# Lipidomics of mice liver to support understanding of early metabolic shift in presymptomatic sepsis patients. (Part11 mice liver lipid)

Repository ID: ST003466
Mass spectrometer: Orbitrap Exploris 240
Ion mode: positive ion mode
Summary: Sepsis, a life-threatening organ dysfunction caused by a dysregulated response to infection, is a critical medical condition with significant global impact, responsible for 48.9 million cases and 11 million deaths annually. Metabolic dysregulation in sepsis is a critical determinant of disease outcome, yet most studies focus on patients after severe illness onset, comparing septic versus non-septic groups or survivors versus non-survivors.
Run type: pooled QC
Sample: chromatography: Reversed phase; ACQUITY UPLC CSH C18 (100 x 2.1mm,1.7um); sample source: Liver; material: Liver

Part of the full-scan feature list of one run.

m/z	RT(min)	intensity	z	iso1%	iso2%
880.262	8.17	2.6e6	1	81	68
839.626	8.17	2.3e6	-	-	-
716.522	8.18	1.9e7	1	42	12
766.575	8.20	9.5e7	1	50	13
784.585	8.20	8.4e7	1	52	14
836.616	8.20	4.1e7	1	52	17
788.557	8.22	4.4e6	1	51	-
859.603	8.22	2.1e6	1	28	-
806.568	8.23	7.9e6	1	56	-
858.602	8.25	3.2e6	-	-	-
748.528	8.26	4.9e7	1	48	14
770.510	8.26	3.0e6	-	-	-
718.574	8.42	6.8e6	1	49	11
796.585	8.45	1.2e7	1	51	15
772.585	8.45	3.0e6	-	-	-
742.538	8.46	2.4e7	1	45	12
792.554	8.46	3.8e6	1	54	15
810.600	8.48	1.2e7	1	52	15
834.600	8.48	2.0e6	1	50	-
774.543	8.52	5.6e7	1	49	14
796.526	8.54	3.6e6	-	-	-
768.590	8.61	1.2e8	1	48	13
742.575	8.61	7.5e6	1	49	-
790.572	8.61	7.0e6	1	51	-
766.538	8.69	4.9e6	1	46	-
750.543	8.69	3.2e6	1	48	15
816.588	8.76	2.3e6	1	56	-
794.605	8.77	5.0e7	1	51	15
772.585	8.78	7.8e6	1	49	14
806.607	8.91	3.1e6	1	50	-
820.621	8.95	6.6e6	1	51	15
746.509	8.95	4.8e6	1	41	-
1448.048	8.95	2.1e6	1	85	47
724.527	8.96	8.2e7	1	46	12
810.601	8.97	1.9e7	1	51	-
766.573	8.97	3.2e6	1	48	-
744.590	9.00	6.4e7	1	45	12
856.583	9.00	2.1e7	1	55	17
731.606	9.00	1.0e7	1	45	12
872.556	9.00	5.7e6	1	55	20
838.612	9.00	2.6e6	-	-	-
834.600	9.02	3.9e8	1	53	16
754.539	9.08	7.0e6	1	50	-
768.553	9.08	3.7e6	1	47	-
202.078	9.09	6.2e6	-	-	-
861.619	9.11	2.9e6	-	-	-
734.569	9.12	7.5e8	1	45	12
772.525	9.12	8.6e6	1	43	-
756.551	9.13	4.0e7	1	45	13
1468.132	9.13	6.1e6	1	91	46
751.546	9.15	8.5e6	-	-	-
860.616	9.15	4.5e6	-	-	-
752.550	9.18	2.3e6	-	-	-
750.543	9.20	1.8e7	-	-	-
770.605	9.20	1.4e7	1	46	13
806.606	9.21	7.4e6	1	54	15
760.585	9.41	4.6e8	1	47	12
782.567	9.41	2.7e7	1	45	12
798.541	9.41	6.0e6	1	52	21
700.528	9.41	3.4e6	1	52	12
757.622	9.43	2.1e6	1	43	13
760.677	9.45	2.5e6	1	49	-
682.542	9.46	2.0e6	1	52	18
818.279	9.51	1.6e7	1	80	59
610.184	9.52	3.7e6	1	54	-
560.501	9.62	1.0e7	1	38	10
576.475	9.62	3.1e6	1	40	14
611.608	9.63	3.6e6	1	46	11
1098.013	9.63	2.7e6	1	76	31
538.519	9.64	1.9e7	1	38	9
520.509	9.64	1.2e7	1	38	7
790.559	9.65	3.3e6	1	51	-
794.606	9.66	1.5e7	1	54	-
1370.094	9.68	2.0e6	1	111	55
726.543	9.69	3.8e6	1	57	14
814.611	9.69	3.4e6	-	-	-
202.078	9.71	6.0e6	1	12	-
810.600	9.73	6.6e8	1	51	15
792.554	9.73	6.2e7	1	52	15
814.535	9.73	2.3e6	1	60	16
786.601	9.74	1.1e8	1	49	13
832.582	9.74	2.9e7	1	55	-
848.556	9.74	7.9e6	1	52	-
770.605	9.74	5.5e6	1	49	14
811.704	9.74	2.3e6	-	-	-
808.583	9.77	5.1e6	1	57	-
836.616	9.80	2.9e7	1	56	17
895.187	9.81	5.6e6	1	87	50
834.219	9.81	3.2e6	1	82	72
894.186	9.82	6.1e6	-	-	-
922.217	9.87	2.1e6	1	82	72
818.606	10.11	1.1e7	1	53	19
786.600	10.12	4.4e8	1	49	13
808.582	10.12	2.6e7	1	46	-
824.556	10.12	6.0e6	1	47	17
202.078	10.16	3.4e6	-	-	-
718.538	10.20	4.4e6	1	42	13
812.616	10.21	1.4e7	1	50	15
774.253	10.39	5.3e6	1	75	62
862.251	10.40	2.4e6	-	-	-
